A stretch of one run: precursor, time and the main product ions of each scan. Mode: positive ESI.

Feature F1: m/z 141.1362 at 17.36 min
ms2:
  141.1373: 10000
  141.1340: 5000
  84.0822: 1520
  84.0848: 1520
  124.1165: 980
  67.0554: 490
  69.0695: 490
  82.0144: 490
  82.0220: 490
  83.0541: 490
  83.0747: 490
  85.0697: 490
  95.0910: 490

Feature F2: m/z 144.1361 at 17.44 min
ms2:
  144.1360: 10000
  60.0455: 1915
  102.0919: 1915
  102.0876: 1449
  60.0543: 934
  102.1262: 934
  59.0664: 467

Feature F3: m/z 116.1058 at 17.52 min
ms2:
  74.0991: 10000
  72.0819: 496

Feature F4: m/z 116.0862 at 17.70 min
ms2:
  74.0991: 10000
  72.0819: 419

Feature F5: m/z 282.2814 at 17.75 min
ms2:
  282.2790: 10000
  151.0269: 2031
  208.0917: 1562
  265.2459: 1172
  207.0901: 781
  224.1807: 781
  240.1239: 781
  247.2522: 781

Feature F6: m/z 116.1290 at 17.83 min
ms2:
  74.0991: 10000
  72.0820: 565

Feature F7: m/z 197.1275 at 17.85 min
ms2:
  197.1275: 10000
  197.1315: 7549
  179.0273: 4019
  155.0817: 3530
  179.0216: 3040
  137.9975: 1471
  161.9999: 1471

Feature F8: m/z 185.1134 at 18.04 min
ms2:
  185.1166: 10000
  185.1109: 5913
  84.0770: 1378
  84.0861: 889
  170.0886: 889
  60.0532: 444

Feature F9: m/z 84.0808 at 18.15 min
ms2:
  84.0784: 10000
  84.0836: 9468
  84.0875: 5532
  84.0901: 2766
  84.0564: 1117
  84.0435: 1064
  84.0046: 532
  84.0538: 532
  84.1212: 532

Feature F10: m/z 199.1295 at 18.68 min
ms2:
  158.0077: 10000
  158.0166: 9460
  158.0113: 8913
  98.9753: 4457
  157.9722: 3913
  158.0024: 2826
  158.0255: 2174
  98.9711: 1630
  111.1184: 1630

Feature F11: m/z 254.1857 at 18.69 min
ms2:
  254.1848: 10000
  212.0993: 2942
  128.9511: 2060
  196.1452: 2060
  237.1727: 882
  237.2162: 882
  251.7377: 882
  252.1997: 882

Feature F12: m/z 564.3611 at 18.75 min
ms2:
  564.3554: 10000
  564.3655: 6445
  520.8033: 1333
  547.3176: 1333
  440.8297: 889
  502.8178: 889
  520.8646: 889
  547.9425: 444
  549.7067: 444
  555.5191: 444
  557.1987: 444

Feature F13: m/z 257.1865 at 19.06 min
ms2:
  215.1372: 10000
  98.9783: 6448
  196.9219: 6448
  240.1393: 6448
  73.0099: 3224

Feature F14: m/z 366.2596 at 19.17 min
ms2:
  88.1108: 10000
  88.1135: 10000
  366.2575: 8530
  279.0925: 1471
  283.1838: 980

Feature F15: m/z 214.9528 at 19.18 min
ms2:
  214.9507: 10000
  173.1298: 5185
  173.1261: 3704
  131.0794: 2964
  173.0927: 2964
  172.9384: 2223

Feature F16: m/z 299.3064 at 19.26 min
ms2:
  57.0725: 10000

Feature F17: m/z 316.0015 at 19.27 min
ms2:
  299.2942: 10000
  256.9655: 7725
  299.2844: 6210
  299.2795: 5455
  299.3064: 5455
  267.2608: 3940
  256.9723: 3030
  299.2746: 2273
  316.0006: 2273
  249.2489: 1515
  256.9519: 1515

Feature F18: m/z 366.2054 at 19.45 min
ms2:
  88.1109: 10000
  88.1162: 9459
  88.1135: 7721
  88.1188: 5000
  366.2072: 3370
  101.0612: 1087
  279.0838: 1087
  349.2631: 543

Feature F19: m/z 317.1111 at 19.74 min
ms2:
  256.9632: 10000
  256.9700: 5083
  300.3045: 4426
  317.1117: 3279
  256.9768: 2788
  300.2947: 2788
  256.9542: 2295

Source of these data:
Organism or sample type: Homo sapiens
Preparation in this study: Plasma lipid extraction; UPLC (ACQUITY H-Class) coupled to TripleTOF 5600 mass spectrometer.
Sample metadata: material: plasma
Project: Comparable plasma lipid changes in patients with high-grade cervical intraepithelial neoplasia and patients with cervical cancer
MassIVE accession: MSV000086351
